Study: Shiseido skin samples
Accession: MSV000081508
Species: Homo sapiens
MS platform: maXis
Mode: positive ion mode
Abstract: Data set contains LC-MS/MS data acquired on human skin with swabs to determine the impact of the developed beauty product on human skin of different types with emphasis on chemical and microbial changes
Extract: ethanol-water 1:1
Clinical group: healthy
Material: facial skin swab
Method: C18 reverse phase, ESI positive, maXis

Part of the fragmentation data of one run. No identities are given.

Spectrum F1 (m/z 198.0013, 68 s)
mz,intensity
84.958,24
139.970,35
174.984,100
176.974,60
178.949,45
178.979,72
179.994,56
180.946,30
181.030,11
192.971,31
194.992,32
198.004,59

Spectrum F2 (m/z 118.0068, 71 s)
mz,intensity
82.004,78
91.657,21
106.501,95
115.505,100

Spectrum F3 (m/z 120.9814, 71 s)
mz,intensity
84.960,100
88.023,6
102.970,52
104.998,2
120.981,53

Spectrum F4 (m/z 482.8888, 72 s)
mz,intensity
292.901,38
310.915,43
314.853,56
315.857,34
350.878,36
356.811,46
358.908,34
374.831,40
392.830,35
410.842,58
428.849,77
432.330,38
447.868,43
464.872,100

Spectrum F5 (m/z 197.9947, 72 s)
mz,intensity
156.973,26
163.148,42
172.959,48
173.968,52
174.984,100
178.981,90
180.134,35

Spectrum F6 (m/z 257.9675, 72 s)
mz,intensity
194.906,86
197.895,85
207.059,82
232.923,50
234.951,100
238.944,91
239.113,47
239.243,57
241.239,36

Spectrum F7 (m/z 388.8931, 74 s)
mz,intensity
149.021,36
237.874,37
254.871,35
264.846,37
314.855,56
328.381,43
332.866,46
334.866,67
350.873,55
352.876,46
354.369,37
370.881,98
372.884,48
388.895,100

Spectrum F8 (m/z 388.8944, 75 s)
mz,intensity
295.842,39
296.841,46
310.910,45
314.850,42
316.848,86
352.881,70
354.900,61
359.869,45
364.853,42
367.883,43
369.892,47
372.896,100
386.894,59
388.894,60

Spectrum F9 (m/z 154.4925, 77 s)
mz,intensity
131.974,46
136.952,32
142.983,100

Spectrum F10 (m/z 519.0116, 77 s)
mz,intensity
250.908,26
314.854,41
375.785,38
454.798,32
460.496,30
461.182,26
473.349,43
480.856,30
482.329,29
486.876,28
490.807,30
492.839,26
498.488,58
507.495,100

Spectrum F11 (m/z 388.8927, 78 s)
mz,intensity
297.902,26
310.932,26
314.845,43
316.847,37
318.862,28
326.842,38
332.859,36
336.884,42
337.900,29
340.841,32
354.880,33
360.370,29
370.881,76
388.888,100

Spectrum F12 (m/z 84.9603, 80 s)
mz,intensity
84.960,100

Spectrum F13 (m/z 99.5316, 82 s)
mz,intensity
80.992,15
88.023,100
97.009,14
97.030,45

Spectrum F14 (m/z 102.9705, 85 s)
mz,intensity
84.960,100
85.983,14
88.022,35
92.022,9
97.029,22
102.970,53

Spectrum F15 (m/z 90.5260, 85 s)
mz,intensity
79.018,61
88.022,100
88.084,3
88.104,10

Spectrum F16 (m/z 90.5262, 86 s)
mz,intensity
79.019,100
88.022,50

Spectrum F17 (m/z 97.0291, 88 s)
mz,intensity
80.157,100

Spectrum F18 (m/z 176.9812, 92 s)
mz,intensity
113.006,34
115.966,55
117.964,48
133.048,40
139.951,40
139.978,32
146.967,60
158.011,36
158.966,100
159.969,58
174.987,30

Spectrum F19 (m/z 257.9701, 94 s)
mz,intensity
133.087,13
137.135,8
138.930,5
190.922,9
234.951,8
235.033,6
239.149,100
239.192,10
240.153,24
241.156,5
247.917,9
252.953,6
253.953,6
257.972,9

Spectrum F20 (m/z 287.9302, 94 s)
mz,intensity
182.936,99
202.772,28
216.941,56
220.913,74
229.032,10
260.896,89
264.914,41
271.933,61
278.923,68
284.922,100

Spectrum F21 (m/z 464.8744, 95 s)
mz,intensity
251.908,22
332.866,32
338.897,27
350.883,23
368.878,20
374.821,42
392.830,45
402.863,22
410.853,27
414.504,22
428.857,69
430.861,21
446.868,100
464.869,63

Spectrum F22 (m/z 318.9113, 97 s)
mz,intensity
185.903,38
196.912,48
214.921,44
218.923,37
230.929,67
239.917,45
242.898,37
248.950,44
258.915,39
261.044,38
261.877,41
278.925,37
299.904,100
308.901,49

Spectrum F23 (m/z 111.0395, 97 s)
mz,intensity
79.017,47
88.023,100
88.067,5
90.006,17
91.026,28
92.985,32
96.011,17
96.071,12
97.034,73
99.012,37

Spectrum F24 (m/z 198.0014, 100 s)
mz,intensity
94.076,17
109.106,24
142.959,18
158.002,20
173.983,21
174.975,43
175.926,12
192.983,13
193.962,27
197.999,100

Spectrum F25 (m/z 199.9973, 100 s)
mz,intensity
182.981,100
183.097,9
185.915,11
189.969,48
200.000,39

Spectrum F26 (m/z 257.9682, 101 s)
mz,intensity
133.089,25
194.917,12
198.927,18
202.929,12
213.979,13
228.018,9
234.945,8
238.931,12
239.147,100
240.152,59
257.967,9

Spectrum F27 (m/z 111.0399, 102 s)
mz,intensity
74.973,59
77.997,72
88.025,100
99.014,71

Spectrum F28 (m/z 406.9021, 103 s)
mz,intensity
316.850,27
334.873,42
342.206,37
351.390,27
352.865,28
356.862,28
359.869,39
360.872,50
360.909,28
368.887,32
370.885,100
383.862,27
387.861,27
389.897,25

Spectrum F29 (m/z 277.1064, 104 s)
mz,intensity
200.931,7
212.926,11
216.942,7
221.992,7
230.930,16
232.865,7
234.953,27
238.919,10
248.943,24
249.100,7
251.905,10
252.959,24
260.912,7
277.104,100

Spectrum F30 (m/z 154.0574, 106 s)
mz,intensity
89.948,57
97.009,51
99.003,38
119.038,58
123.038,12
125.000,35
131.974,61
133.038,45
133.978,78
135.002,7
142.988,44
151.986,73
154.057,100

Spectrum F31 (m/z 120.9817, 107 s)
mz,intensity
84.959,100
85.963,4
102.013,3
102.971,58
103.025,2
103.973,4
120.982,38

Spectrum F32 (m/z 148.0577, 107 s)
mz,intensity
84.962,25
95.124,2
97.006,15
102.971,14
104.029,16
116.005,10
116.965,11
126.968,2
138.994,30
139.051,100
148.056,68

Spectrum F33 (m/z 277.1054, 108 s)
mz,intensity
180.928,7
212.922,7
222.920,8
230.930,33
234.951,11
235.957,11
239.938,8
248.945,14
251.081,7
266.947,9
267.039,10
268.958,8
275.116,8
277.105,100

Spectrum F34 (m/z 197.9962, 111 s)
mz,intensity
152.955,43
158.958,19
162.932,30
169.004,25
170.962,22
174.983,77
186.951,33
194.909,36
197.999,100

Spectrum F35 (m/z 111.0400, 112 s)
mz,intensity
79.019,15
82.025,33
88.024,100
97.026,45
100.034,22
101.059,9
101.101,12

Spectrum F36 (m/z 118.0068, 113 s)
mz,intensity
100.023,54
115.507,100

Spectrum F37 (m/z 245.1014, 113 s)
mz,intensity
103.093,9
138.128,17
150.909,6
191.913,12
215.911,14
234.935,10
245.099,100

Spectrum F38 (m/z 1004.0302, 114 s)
mz,intensity
84.081,16
84.912,19
636.755,7
683.926,5
793.663,5
852.648,5
856.598,7
942.686,5
943.995,100
944.170,8
944.991,21
945.020,20
945.086,8
965.811,5

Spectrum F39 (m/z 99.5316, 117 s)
mz,intensity
79.020,23
82.019,18
83.990,19
87.003,18
88.023,100
97.029,46

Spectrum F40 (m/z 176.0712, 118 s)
mz,intensity
128.041,9
132.049,12
133.981,14
138.963,20
140.958,16
147.095,10
154.057,40
156.978,37
157.972,16
158.005,7
158.973,19
158.998,12
159.974,8
176.069,100

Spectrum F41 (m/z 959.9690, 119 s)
mz,intensity
122.080,3
311.143,3
469.220,4
565.979,4
726.663,3
749.798,5
772.602,3
832.677,2
894.626,2
940.988,3
941.019,4
950.131,3
958.016,2
959.966,100

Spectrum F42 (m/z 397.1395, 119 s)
mz,intensity
193.033,4
207.048,3
232.919,3
263.079,21
297.885,3
304.826,3
307.104,36
308.126,3
327.895,4
348.864,3
351.132,100
352.136,10
359.727,3
363.834,3

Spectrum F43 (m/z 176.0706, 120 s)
mz,intensity
106.991,5
124.041,4
128.045,5
132.049,3
137.010,3
138.957,8
141.962,3
146.999,5
154.056,19
156.959,5
156.981,13
158.969,8
172.965,4
176.070,100

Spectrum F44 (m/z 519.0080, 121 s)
mz,intensity
182.051,34
363.837,24
373.814,34
393.822,33
395.476,37
396.844,28
428.810,39
433.949,26
464.830,27
472.838,26
498.487,26
498.993,35
507.495,100
516.512,27

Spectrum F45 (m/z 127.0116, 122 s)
mz,intensity
82.014,75
84.960,96
97.993,60
99.004,51
102.969,100
117.006,87

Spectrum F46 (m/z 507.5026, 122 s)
mz,intensity
229.920,27
252.927,46
283.074,26
338.322,28
351.356,30
400.424,29
428.861,34
451.831,42
461.312,29
480.131,39
487.298,27
494.835,28
498.492,57
507.497,100

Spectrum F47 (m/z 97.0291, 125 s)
mz,intensity
97.009,100

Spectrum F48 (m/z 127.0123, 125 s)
mz,intensity
89.967,41
99.004,100
107.976,47
109.002,42
116.933,28
120.977,20

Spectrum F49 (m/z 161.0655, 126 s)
mz,intensity
84.962,4
95.021,1
104.032,2
117.038,4
125.987,3
126.044,5
131.978,1
137.013,2
138.994,2
139.052,11
143.997,3
145.014,1
148.059,4
161.065,100

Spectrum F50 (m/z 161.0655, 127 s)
mz,intensity
84.958,1
117.041,2
120.987,1
125.986,1
126.044,2
137.014,1
139.053,12
141.042,1
143.998,1
144.018,1
145.017,1
148.059,2
161.065,100

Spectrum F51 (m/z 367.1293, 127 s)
mz,intensity
189.045,5
207.054,6
233.067,10
251.079,11
277.097,25
295.106,2
321.122,100
322.126,8
367.128,4

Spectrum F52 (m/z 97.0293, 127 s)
mz,intensity
97.010,100
97.036,29

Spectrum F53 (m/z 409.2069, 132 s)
mz,intensity
277.857,12
311.154,15
316.851,11
347.181,18
348.825,11
352.807,13
359.392,12
370.877,11
372.875,15
380.853,13
388.890,31
392.906,12
398.870,12
409.203,100

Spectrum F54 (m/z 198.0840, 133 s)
mz,intensity
111.971,2
124.995,2
132.042,3
145.017,2
153.048,3
154.058,6
156.973,3
157.962,2
161.986,2
174.988,8
175.027,2
176.070,23
189.043,2
198.083,100

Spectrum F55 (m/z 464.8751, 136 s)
mz,intensity
296.844,32
332.869,54
368.879,70
376.815,34
386.896,39
392.833,66
410.839,38
413.848,31
428.859,66
429.850,46
430.855,46
446.863,100
447.869,46
464.874,99

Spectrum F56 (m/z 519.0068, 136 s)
mz,intensity
321.930,26
364.892,18
405.097,24
425.812,18
429.338,19
459.819,19
485.333,19
486.457,21
498.497,51
499.001,19
507.498,100
508.003,20
509.998,29
516.496,20

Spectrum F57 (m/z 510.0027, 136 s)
mz,intensity
391.318,10
411.269,8
424.522,9
448.831,8
452.838,10
480.472,17
482.830,9
487.547,11
498.499,37
499.025,11
499.493,9
507.498,100
507.822,14
507.997,9

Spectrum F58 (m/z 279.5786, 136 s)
mz,intensity
153.053,23
177.134,26
193.794,28
205.890,24
207.056,26
230.924,40
248.943,24
249.940,33
254.045,28
259.067,100
261.921,22
268.064,50
269.916,57
277.079,34

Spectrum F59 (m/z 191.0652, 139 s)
mz,intensity
84.961,17
138.032,34
138.934,10
143.999,31
158.974,14
169.053,16
170.962,13
172.959,13
174.976,28
177.045,10
181.043,14
183.022,22
188.971,12
191.065,100

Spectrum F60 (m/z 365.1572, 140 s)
mz,intensity
189.043,2
193.218,2
207.058,2
239.936,3
301.124,2
303.071,2
311.684,3
312.852,1
312.896,3
331.928,3
336.891,2
347.864,2
363.162,6
365.158,100
